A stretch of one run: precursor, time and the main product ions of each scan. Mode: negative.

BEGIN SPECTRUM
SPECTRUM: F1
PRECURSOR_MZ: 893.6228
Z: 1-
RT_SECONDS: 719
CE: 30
MZ  Abundance %
119.895  22
141.017  100
230.805  24
301.219  40
END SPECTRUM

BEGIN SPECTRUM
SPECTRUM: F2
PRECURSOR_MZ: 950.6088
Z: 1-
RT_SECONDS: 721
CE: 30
MZ  Abundance %
123.094  5
141.017  100
475.804  6
477.308  5
END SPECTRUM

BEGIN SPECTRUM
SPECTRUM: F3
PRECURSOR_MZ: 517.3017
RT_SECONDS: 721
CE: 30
MZ  Abundance %
58.966  35
59.014  100
97.066  47
113.061  37
474.144  35
END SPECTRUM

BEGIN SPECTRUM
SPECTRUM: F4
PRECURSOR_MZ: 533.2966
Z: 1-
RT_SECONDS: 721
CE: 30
MZ  Abundance %
220.853  92
250.143  100
301.232  87
329.131  93
348.299  85
430.100  90
END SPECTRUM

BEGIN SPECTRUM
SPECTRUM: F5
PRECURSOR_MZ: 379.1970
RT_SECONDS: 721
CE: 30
MZ  Abundance %
83.752  90
87.822  89
96.807  86
106.333  90
114.113  81
144.767  99
256.964  95
271.649  100
297.286  91
END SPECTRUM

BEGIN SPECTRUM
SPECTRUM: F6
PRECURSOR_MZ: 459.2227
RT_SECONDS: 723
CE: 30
MZ  Abundance %
59.014  100
97.066  34
148.919  29
165.024  27
END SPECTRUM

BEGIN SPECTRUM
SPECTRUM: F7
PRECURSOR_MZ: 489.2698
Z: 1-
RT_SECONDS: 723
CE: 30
MZ  Abundance %
59.014  100
60.925  41
87.009  77
143.071  53
154.125  45
161.121  42
274.186  43
279.033  46
346.295  55
END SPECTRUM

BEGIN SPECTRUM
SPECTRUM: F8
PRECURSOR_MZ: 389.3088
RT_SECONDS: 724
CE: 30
MZ  Abundance %
59.014  100
61.460  4
78.295  5
87.009  6
150.128  5
240.534  5
257.359  6
END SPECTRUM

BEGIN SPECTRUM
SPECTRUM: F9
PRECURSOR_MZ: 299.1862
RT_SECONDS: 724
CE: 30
MZ  Abundance %
59.014  100
113.061  35
211.134  28
219.270  31
299.189  94
END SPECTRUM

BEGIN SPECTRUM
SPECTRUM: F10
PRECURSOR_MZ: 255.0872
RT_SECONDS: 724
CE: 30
MZ  Abundance %
87.008  100
255.089  84
END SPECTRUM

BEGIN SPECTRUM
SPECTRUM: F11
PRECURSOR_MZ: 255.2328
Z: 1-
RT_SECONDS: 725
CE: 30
MZ  Abundance %
87.009  1
255.233  100
END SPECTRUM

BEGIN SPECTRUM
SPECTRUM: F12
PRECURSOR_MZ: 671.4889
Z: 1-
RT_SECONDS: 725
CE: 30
MZ  Abundance %
259.946  82
464.131  100
END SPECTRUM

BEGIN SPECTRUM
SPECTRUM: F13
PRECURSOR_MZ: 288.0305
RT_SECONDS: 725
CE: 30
MZ  Abundance %
59.014  100
185.964  4
203.973  11
227.973  16
228.983  3
END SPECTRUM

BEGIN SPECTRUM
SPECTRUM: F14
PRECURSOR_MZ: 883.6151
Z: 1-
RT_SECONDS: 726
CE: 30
MZ  Abundance %
104.924  11
228.156  12
237.160  12
295.262  24
296.270  35
297.273  20
303.234  47
304.235  100
305.240  48
306.244  16
809.585  23
END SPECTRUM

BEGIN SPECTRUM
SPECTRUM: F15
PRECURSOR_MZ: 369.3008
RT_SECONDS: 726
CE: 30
MZ  Abundance %
59.014  53
83.097  27
215.785  26
219.161  31
271.978  36
278.320  29
369.298  100
END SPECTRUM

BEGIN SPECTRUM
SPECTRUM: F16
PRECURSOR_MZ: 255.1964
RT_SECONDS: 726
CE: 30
MZ  Abundance %
87.009  5
255.197  100
END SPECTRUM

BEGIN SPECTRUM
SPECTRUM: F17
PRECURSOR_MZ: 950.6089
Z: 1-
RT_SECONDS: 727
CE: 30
MZ  Abundance %
141.017  100
221.030  13
869.759  11
END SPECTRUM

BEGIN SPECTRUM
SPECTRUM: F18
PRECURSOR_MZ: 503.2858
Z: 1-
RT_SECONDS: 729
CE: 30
MZ  Abundance %
59.014  100
64.645  21
65.617  28
107.826  23
111.561  22
230.980  23
250.934  21
380.644  21
END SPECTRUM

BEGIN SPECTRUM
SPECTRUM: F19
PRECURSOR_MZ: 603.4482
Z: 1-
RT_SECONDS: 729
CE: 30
MZ  Abundance %
77.462  83
113.061  100
120.741  82
202.904  77
246.427  77
END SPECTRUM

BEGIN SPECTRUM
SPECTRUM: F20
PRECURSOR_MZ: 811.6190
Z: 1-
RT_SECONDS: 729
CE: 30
MZ  Abundance %
89.901  6
102.130  7
241.217  40
288.293  100
356.155  7
594.824  7
727.667  8
737.585  24
END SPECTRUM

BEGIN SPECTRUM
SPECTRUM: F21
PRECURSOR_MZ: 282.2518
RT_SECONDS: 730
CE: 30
MZ  Abundance %
60.887  6
83.050  7
202.966  8
282.253  100
END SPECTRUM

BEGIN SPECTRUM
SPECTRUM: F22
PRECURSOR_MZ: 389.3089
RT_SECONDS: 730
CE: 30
MZ  Abundance %
59.014  100
61.095  6
87.009  6
93.279  5
180.995  6
267.666  5
END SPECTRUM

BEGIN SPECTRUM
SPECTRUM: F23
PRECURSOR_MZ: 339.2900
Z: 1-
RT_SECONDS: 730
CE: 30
MZ  Abundance %
281.996  10
339.291  100
END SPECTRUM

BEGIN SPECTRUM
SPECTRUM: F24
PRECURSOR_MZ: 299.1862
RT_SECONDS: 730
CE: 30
MZ  Abundance %
54.990  40
59.014  99
87.009  100
90.050  31
299.189  86
END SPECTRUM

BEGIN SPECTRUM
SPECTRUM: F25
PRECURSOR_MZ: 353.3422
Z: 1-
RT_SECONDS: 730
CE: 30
MZ  Abundance %
136.015  14
207.113  15
315.077  17
353.346  100
END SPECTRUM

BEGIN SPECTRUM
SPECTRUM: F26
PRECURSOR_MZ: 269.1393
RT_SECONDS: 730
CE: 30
MZ  Abundance %
95.042  78
269.141  100
END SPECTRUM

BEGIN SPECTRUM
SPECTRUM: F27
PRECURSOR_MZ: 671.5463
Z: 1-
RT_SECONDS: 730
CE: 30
MZ  Abundance %
125.977  93
284.871  100
364.256  90
END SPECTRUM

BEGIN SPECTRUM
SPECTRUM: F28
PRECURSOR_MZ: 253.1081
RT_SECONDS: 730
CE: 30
MZ  Abundance %
72.944  12
197.978  16
209.154  100
END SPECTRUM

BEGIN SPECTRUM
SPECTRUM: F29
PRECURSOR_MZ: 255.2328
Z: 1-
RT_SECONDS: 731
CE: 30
MZ  Abundance %
87.009  1
255.232  100
END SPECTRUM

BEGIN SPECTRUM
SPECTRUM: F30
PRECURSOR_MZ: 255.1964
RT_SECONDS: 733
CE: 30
MZ  Abundance %
116.841  5
255.197  100
END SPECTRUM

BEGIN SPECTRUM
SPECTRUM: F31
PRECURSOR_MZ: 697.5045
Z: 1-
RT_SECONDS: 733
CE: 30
MZ  Abundance %
81.426  98
126.795  100
END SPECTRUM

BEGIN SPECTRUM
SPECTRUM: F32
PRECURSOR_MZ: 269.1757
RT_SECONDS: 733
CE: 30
MZ  Abundance %
74.026  58
269.177  100
END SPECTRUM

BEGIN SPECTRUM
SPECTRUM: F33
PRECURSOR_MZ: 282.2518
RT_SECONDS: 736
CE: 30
MZ  Abundance %
99.045  7
113.061  8
239.202  11
253.799  7
282.252  100
END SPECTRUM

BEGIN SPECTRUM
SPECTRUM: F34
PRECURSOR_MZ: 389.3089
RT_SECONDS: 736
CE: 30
MZ  Abundance %
59.014  100
87.009  11
108.983  5
END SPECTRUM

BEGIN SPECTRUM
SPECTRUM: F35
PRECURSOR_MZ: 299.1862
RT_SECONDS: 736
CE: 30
MZ  Abundance %
59.014  89
85.065  49
87.009  99
104.010  33
113.061  61
113.084  33
176.207  37
207.916  38
281.214  45
299.189  100
END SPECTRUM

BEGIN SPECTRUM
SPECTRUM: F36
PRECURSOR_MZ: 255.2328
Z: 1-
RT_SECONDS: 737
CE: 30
MZ  Abundance %
87.009  1
255.233  100
END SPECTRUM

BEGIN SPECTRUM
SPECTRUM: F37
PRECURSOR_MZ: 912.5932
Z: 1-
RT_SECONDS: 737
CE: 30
MZ  Abundance %
141.017  100
267.234  4
281.248  4
END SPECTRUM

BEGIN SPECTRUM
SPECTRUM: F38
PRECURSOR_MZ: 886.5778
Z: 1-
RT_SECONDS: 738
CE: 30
MZ  Abundance %
122.400  14
136.376  15
141.017  100
226.324  11
END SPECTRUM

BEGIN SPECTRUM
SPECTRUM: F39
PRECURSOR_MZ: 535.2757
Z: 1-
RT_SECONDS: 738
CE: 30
MZ  Abundance %
59.014  100
97.066  92
161.941  70
245.260  71
267.993  66
294.853  72
353.942  85
386.264  73
484.520  70
END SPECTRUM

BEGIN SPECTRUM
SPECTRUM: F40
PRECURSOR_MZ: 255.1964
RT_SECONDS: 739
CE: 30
MZ  Abundance %
255.124  1
255.161  2
255.197  13
255.232  100
255.261  2
END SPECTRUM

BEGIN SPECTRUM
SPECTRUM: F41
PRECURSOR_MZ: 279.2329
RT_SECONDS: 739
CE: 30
MZ  Abundance %
55.290  8
59.093  10
92.254  10
106.239  8
223.497  9
279.233  100
END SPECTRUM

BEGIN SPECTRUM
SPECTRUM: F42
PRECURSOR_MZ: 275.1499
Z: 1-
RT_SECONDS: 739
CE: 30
MZ  Abundance %
59.014  81
87.009  36
143.071  41
145.048  30
275.152  100
END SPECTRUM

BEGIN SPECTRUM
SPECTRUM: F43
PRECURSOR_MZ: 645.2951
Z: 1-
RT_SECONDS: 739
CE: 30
MZ  Abundance %
93.040  10
154.102  10
250.199  12
561.202  100
562.199  13
629.268  97
630.271  13
645.292  54
END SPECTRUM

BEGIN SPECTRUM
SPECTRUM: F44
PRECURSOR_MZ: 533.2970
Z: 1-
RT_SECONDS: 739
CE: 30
MZ  Abundance %
59.014  100
91.116  66
119.840  58
END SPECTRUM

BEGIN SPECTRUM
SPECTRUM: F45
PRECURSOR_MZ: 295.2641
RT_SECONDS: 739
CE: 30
MZ  Abundance %
73.003  15
87.009  14
117.946  13
295.264  100
END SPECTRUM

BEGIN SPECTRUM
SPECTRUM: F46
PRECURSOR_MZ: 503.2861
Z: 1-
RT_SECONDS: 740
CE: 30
MZ  Abundance %
59.014  100
87.009  34
89.392  29
96.931  27
124.623  25
END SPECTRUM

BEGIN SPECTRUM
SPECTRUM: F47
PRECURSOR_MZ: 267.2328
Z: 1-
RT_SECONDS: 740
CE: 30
MZ  Abundance %
114.146  6
267.233  100
END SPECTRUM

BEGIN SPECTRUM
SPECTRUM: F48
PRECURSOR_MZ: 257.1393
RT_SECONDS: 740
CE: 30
MZ  Abundance %
59.014  42
87.009  65
153.092  39
160.977  29
180.086  30
257.141  100
END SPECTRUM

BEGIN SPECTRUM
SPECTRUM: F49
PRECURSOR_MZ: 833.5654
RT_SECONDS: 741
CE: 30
MZ  Abundance %
168.044  5
267.234  46
268.236  56
269.239  27
270.242  8
281.249  77
281.285  6
282.252  100
283.255  55
284.258  15
619.926  4
757.560  5
758.570  16
759.564  44
END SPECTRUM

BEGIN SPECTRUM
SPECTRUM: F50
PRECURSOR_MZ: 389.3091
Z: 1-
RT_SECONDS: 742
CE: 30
MZ  Abundance %
50.790  6
59.014  100
70.279  6
131.127  5
276.590  6
290.825  6
END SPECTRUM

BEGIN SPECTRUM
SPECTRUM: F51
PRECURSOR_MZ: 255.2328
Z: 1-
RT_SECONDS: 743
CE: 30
MZ  Abundance %
196.239  1
255.233  100
END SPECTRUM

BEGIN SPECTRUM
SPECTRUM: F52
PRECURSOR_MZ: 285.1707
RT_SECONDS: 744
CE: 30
MZ  Abundance %
59.014  100
285.171  49
END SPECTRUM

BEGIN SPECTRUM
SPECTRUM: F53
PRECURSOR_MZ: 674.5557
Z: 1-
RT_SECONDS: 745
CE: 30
MZ  Abundance %
99.878  100
334.806  89
END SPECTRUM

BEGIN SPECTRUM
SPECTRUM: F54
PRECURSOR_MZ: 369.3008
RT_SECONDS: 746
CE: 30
MZ  Abundance %
59.014  25
283.901  28
351.295  26
369.305  100
END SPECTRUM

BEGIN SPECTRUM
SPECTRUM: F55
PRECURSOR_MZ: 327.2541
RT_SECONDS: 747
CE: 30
MZ  Abundance %
59.014  74
309.245  37
327.256  100
END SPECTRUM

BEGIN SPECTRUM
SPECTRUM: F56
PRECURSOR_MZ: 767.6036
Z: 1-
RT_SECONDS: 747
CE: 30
MZ  Abundance %
111.045  100
152.103  20
283.266  29
316.283  24
523.547  76
622.378  26
653.611  34
END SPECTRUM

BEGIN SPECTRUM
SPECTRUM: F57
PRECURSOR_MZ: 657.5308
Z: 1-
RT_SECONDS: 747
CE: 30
MZ  Abundance %
81.388  100
102.473  100
172.992  93
185.258  96
347.869  97
END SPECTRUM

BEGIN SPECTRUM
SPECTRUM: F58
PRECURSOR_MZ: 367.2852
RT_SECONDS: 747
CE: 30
MZ  Abundance %
72.001  38
173.112  36
367.289  100
END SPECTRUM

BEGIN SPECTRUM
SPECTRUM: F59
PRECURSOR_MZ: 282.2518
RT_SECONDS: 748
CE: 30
MZ  Abundance %
53.249  8
53.348  9
95.639  8
120.494  9
155.467  10
221.069  8
282.252  100
END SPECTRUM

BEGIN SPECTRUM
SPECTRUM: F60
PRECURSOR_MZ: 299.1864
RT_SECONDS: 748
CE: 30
MZ  Abundance %
59.014  92
87.009  54
299.189  100
END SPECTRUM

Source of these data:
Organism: Caenorhabditis elegans
Instrument: Thermo Orbitrap ID-X Tribrid
Time: day 1 adult
Method: negative mode lipidomics, C18
Material: whole worms (day 1 adults)
Medium: NGM plates with OP50, 51 mM NaCl
Genotype: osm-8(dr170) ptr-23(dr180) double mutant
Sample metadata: sample source: C.Elegans tissue
Title: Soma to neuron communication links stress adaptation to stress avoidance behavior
